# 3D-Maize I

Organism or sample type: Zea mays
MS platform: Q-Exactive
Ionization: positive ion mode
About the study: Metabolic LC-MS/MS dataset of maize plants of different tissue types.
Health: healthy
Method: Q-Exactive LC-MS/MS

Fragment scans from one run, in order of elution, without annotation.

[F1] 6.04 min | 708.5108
{"mass_to_charge": [327.077, 383.140, 384.144, 439.203, 440.206, 495.266, 496.269, 497.272, 551.328, 552.332, 607.391, 608.394, 663.453, 664.457], "int": [110, 287, 86, 550, 189, 999, 420, 69, 470, 232, 433, 255, 334, 213]}

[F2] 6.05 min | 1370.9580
{"mass_to_charge": [327.078, 383.140, 384.144, 439.203, 440.206, 495.266, 496.269, 551.328, 552.332, 607.391, 608.394, 663.453, 664.457, 708.511], "int": [46, 180, 32, 492, 120, 999, 291, 529, 179, 468, 185, 694, 307, 70]}

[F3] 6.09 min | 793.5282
{"mass_to_charge": [85.077, 86.081, 131.083, 184.073], "int": [999, 42, 159, 131]}

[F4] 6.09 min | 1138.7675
{"mass_to_charge": [327.078, 347.176, 383.141, 384.151, 439.202, 440.206, 495.266, 496.269, 551.328, 552.332, 607.391, 608.395, 663.453, 664.457], "int": [67, 112, 201, 67, 426, 163, 999, 368, 553, 228, 522, 263, 657, 389]}

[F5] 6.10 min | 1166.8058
{"mass_to_charge": [383.147, 439.203, 440.210, 495.266, 496.270, 551.328, 552.333, 607.390, 608.395, 663.453, 664.452, 665.465, 708.522, 784.241], "int": [155, 410, 48, 999, 266, 542, 218, 521, 201, 828, 401, 42, 85, 35]}

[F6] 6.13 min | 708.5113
{"mass_to_charge": [327.078, 383.141, 384.144, 439.203, 440.206, 495.266, 496.269, 551.328, 552.332, 607.391, 608.394, 663.453, 664.456, 665.460], "int": [105, 306, 76, 560, 188, 999, 375, 538, 258, 560, 283, 507, 297, 61]}

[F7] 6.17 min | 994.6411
{"mass_to_charge": [251.052, 279.115, 307.109, 308.118, 363.172, 364.181, 419.235, 420.246, 475.297, 476.310, 520.354, 521.369, 685.262, 866.358], "int": [350, 98, 523, 88, 999, 317, 610, 127, 740, 152, 916, 380, 90, 81]}

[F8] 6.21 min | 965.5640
{"mass_to_charge": [267.113, 268.117, 279.113, 283.143, 295.108, 296.112, 299.108, 327.097, 328.101, 355.093, 623.213, 655.240, 687.266, 688.269], "int": [798, 162, 584, 148, 999, 243, 177, 629, 145, 160, 273, 211, 725, 333]}

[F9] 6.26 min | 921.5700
{"mass_to_charge": [100.113, 497.254, 498.257, 555.266, 570.295, 581.237, 582.246, 583.265, 599.272, 600.259, 625.276, 643.277, 644.287, 921.583], "int": [75, 999, 299, 125, 137, 497, 356, 201, 171, 73, 138, 339, 134, 239]}

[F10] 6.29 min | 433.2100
{"mass_to_charge": [83.050, 85.102, 107.087, 111.046, 119.087, 127.077, 149.025, 155.070, 156.075, 173.081, 202.109, 217.110, 389.187, 433.207], "int": [42, 36, 34, 138, 100, 30, 53, 999, 68, 171, 29, 137, 93, 387]}

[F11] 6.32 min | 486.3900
{"mass_to_charge": [81.071, 83.087, 95.087, 138.093, 139.078, 164.073, 177.093, 180.105, 181.106, 203.110, 427.357, 428.364, 444.384, 445.386], "int": [146, 126, 148, 418, 125, 354, 56, 999, 88, 137, 270, 97, 993, 388]}

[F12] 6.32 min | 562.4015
{"mass_to_charge": [81.071, 251.047, 252.053, 307.110, 308.118, 309.121, 339.696, 363.172, 364.175, 378.267, 419.234, 420.237, 475.298, 476.301], "int": [29, 300, 40, 561, 124, 27, 25, 999, 243, 26, 503, 169, 463, 177]}

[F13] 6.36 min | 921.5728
{"mass_to_charge": [497.255, 498.259, 549.214, 555.259, 570.281, 571.297, 581.240, 582.245, 583.251, 599.253, 625.265, 642.270, 643.276, 921.578], "int": [999, 370, 212, 174, 250, 147, 881, 707, 311, 286, 245, 294, 516, 359]}

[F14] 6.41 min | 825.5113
{"mass_to_charge": [81.071, 85.030, 93.071, 95.087, 101.025, 109.102, 133.103, 172.099, 184.074, 262.253, 335.262, 547.286, 548.301, 825.510], "int": [103, 98, 43, 142, 95, 44, 41, 43, 166, 423, 43, 397, 116, 999]}

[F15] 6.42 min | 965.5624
{"mass_to_charge": [85.030, 97.030, 267.113, 268.121, 279.118, 283.144, 295.108, 296.118, 327.097, 637.242, 687.261, 687.367, 688.266, 709.338], "int": [170, 215, 999, 200, 601, 340, 874, 204, 543, 201, 979, 214, 460, 255]}

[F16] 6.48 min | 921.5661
{"mass_to_charge": [450.212, 497.255, 498.264, 549.223, 581.237, 582.258, 583.267, 599.256, 625.280, 641.307, 642.296, 643.279, 903.560, 921.578], "int": [175, 500, 89, 161, 999, 808, 234, 84, 183, 189, 345, 274, 104, 417]}

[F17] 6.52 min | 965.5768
{"mass_to_charge": [85.030, 101.025, 267.112, 268.122, 279.113, 295.107, 327.097, 433.140, 687.277, 687.370, 688.281, 709.342, 710.354, 965.584], "int": [89, 77, 324, 80, 132, 265, 174, 86, 256, 121, 99, 183, 83, 999]}

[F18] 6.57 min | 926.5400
{"mass_to_charge": [529.220, 556.207, 557.211, 571.240, 597.210, 598.218, 605.228, 615.225, 629.225, 630.228, 631.225, 647.249, 648.250, 649.244], "int": [82, 150, 182, 84, 150, 170, 139, 75, 999, 941, 478, 178, 224, 239]}

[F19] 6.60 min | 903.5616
{"mass_to_charge": [409.202, 450.203, 522.224, 549.212, 550.219, 554.251, 581.239, 582.244, 583.251, 625.266, 626.269, 860.545, 861.544, 903.565], "int": [86, 107, 86, 190, 132, 91, 999, 654, 194, 168, 77, 97, 101, 75]}

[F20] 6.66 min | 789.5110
{"mass_to_charge": [81.071, 95.087, 184.073, 198.977, 199.023, 483.301, 489.291, 511.287, 512.294, 533.272, 534.273, 613.482, 614.494, 789.511], "int": [23, 18, 27, 19, 12, 14, 16, 124, 38, 180, 60, 43, 22, 999]}

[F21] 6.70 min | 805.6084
{"mass_to_charge": [81.071, 102.954, 146.983, 184.075, 211.164, 253.905, 281.290, 570.740, 736.758, 738.566, 740.814, 805.609], "int": [18, 11, 47, 22, 14, 11, 11, 13, 18, 19, 14, 999]}

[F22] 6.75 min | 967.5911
{"mass_to_charge": [79.037, 81.035, 85.030, 91.040, 97.030, 195.197, 433.139, 687.373, 711.370, 712.364, 764.574, 967.593], "int": [28, 28, 29, 33, 117, 32, 48, 126, 185, 101, 35, 999]}

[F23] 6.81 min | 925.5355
{"mass_to_charge": [497.191, 524.180, 556.197, 557.210, 597.199, 598.198, 604.229, 605.223, 629.224, 630.227, 631.227, 647.237, 648.235, 649.248], "int": [79, 80, 146, 99, 151, 95, 85, 90, 999, 528, 176, 221, 146, 70]}

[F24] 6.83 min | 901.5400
{"mass_to_charge": [535.245, 547.242, 549.230, 563.228, 564.232, 581.238, 582.255, 595.266, 622.242, 623.249, 624.251, 625.275, 860.561, 901.547], "int": [160, 85, 87, 695, 311, 256, 74, 113, 362, 999, 394, 100, 72, 206]}

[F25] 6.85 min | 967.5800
{"mass_to_charge": [97.031, 240.145, 251.176, 253.100, 253.135, 281.132, 297.174, 385.104, 488.185, 552.204, 678.254, 711.374, 787.729], "int": [197, 190, 196, 307, 224, 401, 211, 299, 336, 258, 291, 999, 260]}

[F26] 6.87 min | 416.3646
{"mass_to_charge": [122.073, 150.068, 151.075, 152.080, 164.083, 177.091, 191.107, 192.110, 205.122, 416.365], "int": [27, 248, 999, 139, 48, 56, 291, 55, 28, 762]}

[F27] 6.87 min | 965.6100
{"mass_to_charge": [81.071, 85.030, 91.040, 95.087, 97.030, 127.040, 405.138, 519.303, 525.346, 681.346, 682.365, 687.392, 688.409, 965.616], "int": [32, 66, 45, 53, 78, 46, 142, 79, 52, 198, 81, 113, 32, 999]}

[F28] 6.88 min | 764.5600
{"mass_to_charge": [81.071, 95.087, 107.087, 109.103, 121.103, 123.118, 149.134, 151.077, 159.118, 195.003, 205.123, 482.318, 593.464, 764.564], "int": [28, 33, 10, 20, 17, 10, 13, 61, 8, 187, 8, 25, 27, 999]}

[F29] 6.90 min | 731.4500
{"mass_to_charge": [79.056, 81.071, 93.071, 95.087, 109.103, 134.982, 601.516, 602.536, 603.541, 618.470, 619.469, 620.472, 621.492, 731.452], "int": [119, 237, 153, 179, 128, 999, 228, 166, 159, 138, 691, 407, 163, 547]}

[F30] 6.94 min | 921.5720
{"mass_to_charge": [497.255, 498.258, 550.232, 569.215, 570.295, 581.239, 582.243, 583.263, 599.266, 625.276, 642.269, 643.274, 645.245, 921.566], "int": [999, 338, 165, 889, 253, 879, 680, 262, 218, 184, 301, 504, 174, 292]}

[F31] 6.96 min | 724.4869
{"mass_to_charge": [79.056, 81.071, 91.056, 93.072, 95.087, 107.087, 109.103, 121.103, 133.103, 135.119, 262.258, 595.472, 596.475, 597.487], "int": [308, 494, 157, 380, 362, 302, 210, 340, 148, 209, 359, 999, 511, 885]}

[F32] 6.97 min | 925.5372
{"mass_to_charge": [524.179, 556.195, 557.211, 569.220, 570.216, 571.239, 597.211, 604.228, 605.232, 629.224, 630.227, 631.227, 647.233, 648.254], "int": [115, 253, 172, 179, 204, 183, 186, 113, 104, 999, 647, 252, 304, 154]}

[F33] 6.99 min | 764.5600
{"mass_to_charge": [81.071, 93.071, 95.087, 105.071, 107.087, 109.103, 135.118, 147.118, 151.075, 176.995, 195.003, 577.528, 593.460, 764.563], "int": [95, 35, 101, 30, 32, 78, 32, 32, 239, 32, 999, 70, 128, 868]}

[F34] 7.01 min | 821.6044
{"mass_to_charge": [158.119, 160.088, 364.203, 365.212, 433.278, 449.274, 501.342, 585.399, 653.462, 655.544, 753.457, 803.594, 804.599, 821.605], "int": [60, 39, 36, 38, 95, 33, 37, 40, 36, 49, 36, 374, 299, 999]}

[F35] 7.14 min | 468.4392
{"mass_to_charge": [81.071, 85.066, 95.087, 97.103, 102.092, 123.118, 311.294, 312.297, 328.320, 368.352, 369.356, 430.381, 451.460, 468.441], "int": [57, 52, 50, 45, 164, 53, 495, 134, 114, 681, 233, 92, 63, 999]}

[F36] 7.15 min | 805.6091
{"mass_to_charge": [86.097, 119.089, 146.907, 146.983, 184.075, 221.967, 454.152, 787.144, 805.609], "int": [19, 15, 15, 29, 36, 17, 18, 18, 999]}

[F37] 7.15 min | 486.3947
{"mass_to_charge": [85.103, 95.087, 97.103, 149.098, 163.112, 165.091, 166.095, 175.114, 177.091, 191.109, 205.122, 219.139, 429.373, 430.377], "int": [52, 66, 50, 84, 204, 999, 137, 71, 94, 148, 134, 82, 626, 349]}

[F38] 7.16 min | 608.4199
{"mass_to_charge": [608.420], "int": [999]}

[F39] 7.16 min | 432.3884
{"mass_to_charge": [111.045, 136.089, 137.096, 155.070, 164.083, 165.091, 166.094, 167.070, 167.097, 173.081, 205.122, 206.126, 207.129, 432.387], "int": [29, 38, 24, 151, 319, 999, 634, 28, 143, 35, 64, 97, 27, 472]}

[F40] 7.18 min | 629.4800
{"mass_to_charge": [165.091, 306.125, 362.188, 363.192, 418.250, 419.253, 474.249, 474.313, 475.316, 530.376, 531.379, 586.439, 587.441, 588.454], "int": [95, 71, 184, 44, 395, 113, 42, 999, 291, 497, 175, 473, 183, 35]}

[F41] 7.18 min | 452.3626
{"mass_to_charge": [81.071, 83.087, 89.061, 95.086, 97.103, 123.118, 186.068, 187.037, 188.043, 394.238, 410.446, 413.274, 437.440, 452.362], "int": [45, 26, 29, 26, 25, 29, 44, 689, 25, 31, 38, 130, 36, 999]}

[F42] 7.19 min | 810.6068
{"mass_to_charge": [81.071, 83.087, 95.087, 109.103, 121.102, 184.073, 262.257, 313.273, 335.265, 341.310, 500.322, 551.505, 630.555, 810.606], "int": [15, 8, 22, 15, 6, 25, 40, 73, 16, 16, 10, 29, 7, 999]}

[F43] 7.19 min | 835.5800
{"mass_to_charge": [81.071, 95.086, 109.103, 123.118, 313.273, 337.274, 363.199, 431.257, 432.265, 499.327, 575.513, 759.542, 817.582, 818.591], "int": [392, 340, 160, 168, 999, 546, 253, 815, 201, 212, 323, 187, 341, 300]}

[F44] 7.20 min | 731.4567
{"mass_to_charge": [81.070, 93.071, 95.087, 134.982, 156.963, 453.237, 597.485, 601.519, 602.520, 618.455, 619.468, 620.472, 621.482, 731.458], "int": [211, 144, 186, 999, 125, 131, 139, 192, 141, 138, 827, 397, 185, 919]}

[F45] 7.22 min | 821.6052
{"mass_to_charge": [151.077, 501.343, 541.375, 542.379, 609.441, 656.555, 677.503, 678.499, 745.563, 753.456, 754.447, 803.591, 804.596, 821.606], "int": [104, 85, 69, 38, 83, 77, 94, 51, 86, 90, 39, 267, 219, 999]}

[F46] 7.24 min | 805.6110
{"mass_to_charge": [81.071, 86.098, 143.156, 146.983, 158.083, 184.075, 274.698, 424.296, 459.192, 655.553, 656.557, 703.002, 787.600, 805.610], "int": [9, 9, 8, 17, 16, 13, 8, 8, 9, 36, 29, 9, 9, 999]}

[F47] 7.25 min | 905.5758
{"mass_to_charge": [507.251, 525.232, 553.222, 567.261, 568.268, 582.252, 583.259, 595.261, 626.274, 627.281, 628.293, 629.233, 839.512, 905.578], "int": [124, 127, 570, 919, 299, 133, 202, 68, 401, 999, 340, 73, 124, 599]}

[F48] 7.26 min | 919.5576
{"mass_to_charge": [225.142, 267.122, 267.149, 268.153, 285.165, 581.251, 597.234, 598.240, 599.247, 609.234, 623.248, 641.260, 642.264, 643.272], "int": [61, 50, 677, 130, 83, 93, 107, 179, 120, 149, 168, 999, 477, 106]}

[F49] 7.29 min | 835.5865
{"mass_to_charge": [81.071, 95.087, 109.103, 295.131, 313.274, 337.273, 363.192, 431.259, 575.518, 623.412, 817.579, 818.589, 819.593, 835.595], "int": [332, 291, 120, 734, 999, 588, 599, 123, 367, 128, 451, 282, 207, 747]}

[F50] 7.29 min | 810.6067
{"mass_to_charge": [81.071, 95.087, 107.087, 109.102, 184.073, 262.257, 313.273, 500.329, 539.295, 551.517, 630.556, 650.943, 681.520, 810.606], "int": [11, 21, 6, 10, 37, 22, 84, 28, 6, 31, 7, 7, 6, 999]}

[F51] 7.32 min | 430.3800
{"mass_to_charge": [90.977, 95.087, 136.090, 137.098, 158.966, 163.114, 164.083, 165.091, 166.094, 177.093, 191.109, 205.122, 226.952, 430.380], "int": [86, 32, 44, 32, 55, 39, 357, 999, 155, 44, 32, 104, 64, 665]}

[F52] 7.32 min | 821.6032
{"mass_to_charge": [81.071, 90.009, 158.083, 158.120, 266.883, 280.843, 473.309, 656.558, 753.458, 754.458, 755.474, 803.608, 804.611, 821.602], "int": [35, 18, 20, 25, 25, 21, 75, 30, 97, 34, 69, 109, 79, 999]}

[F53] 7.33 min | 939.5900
{"mass_to_charge": [405.136, 497.182, 556.195, 557.198, 558.195, 629.224, 630.227, 631.223, 659.363, 661.252, 662.252, 683.362, 685.378, 939.599], "int": [176, 194, 831, 469, 144, 914, 549, 195, 211, 320, 172, 180, 248, 999]}

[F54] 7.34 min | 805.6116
{"mass_to_charge": [77.916, 91.983, 95.087, 128.119, 146.982, 165.972, 184.074, 549.309, 655.550, 656.547, 657.556, 787.594, 805.613], "int": [7, 9, 12, 14, 19, 9, 17, 20, 41, 38, 11, 14, 999]}

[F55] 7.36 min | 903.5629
{"mass_to_charge": [473.233, 474.237, 487.250, 515.244, 549.210, 575.265, 576.269, 581.239, 582.244, 583.252, 625.265, 661.301, 662.306, 903.559], "int": [457, 211, 217, 429, 237, 899, 395, 999, 629, 290, 366, 581, 262, 289]}

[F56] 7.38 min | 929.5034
{"mass_to_charge": [574.182, 575.188, 576.190, 577.184, 591.186, 592.186, 593.202, 619.178, 620.180, 650.210, 651.207, 652.208, 653.208, 929.497], "int": [652, 999, 458, 137, 229, 112, 39, 144, 68, 51, 465, 292, 108, 74]}

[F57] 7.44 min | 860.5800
{"mass_to_charge": [104.994, 635.461, 792.595, 793.600, 794.600, 814.597], "int": [27, 62, 999, 583, 129, 27]}

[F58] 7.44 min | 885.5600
{"mass_to_charge": [329.031, 475.220, 519.247, 520.248, 533.263, 547.233, 548.236, 579.270, 593.285, 605.250, 606.246, 607.254, 608.257, 609.272], "int": [67, 79, 103, 44, 81, 999, 411, 120, 41, 123, 175, 856, 383, 101]}

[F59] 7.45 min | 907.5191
{"mass_to_charge": [495.166, 496.170, 497.168, 541.208, 553.222, 554.222, 569.203, 570.206, 571.206, 597.198, 598.198, 628.217, 629.221, 630.222], "int": [326, 318, 174, 196, 361, 132, 984, 523, 158, 215, 113, 744, 999, 585]}

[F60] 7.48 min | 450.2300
{"mass_to_charge": [83.050, 83.087, 87.045, 111.045, 155.070, 156.076, 173.081, 175.003, 187.077, 217.111, 328.058, 389.188, 433.207, 434.210], "int": [42, 34, 27, 127, 999, 117, 189, 28, 48, 210, 31, 110, 992, 323]}
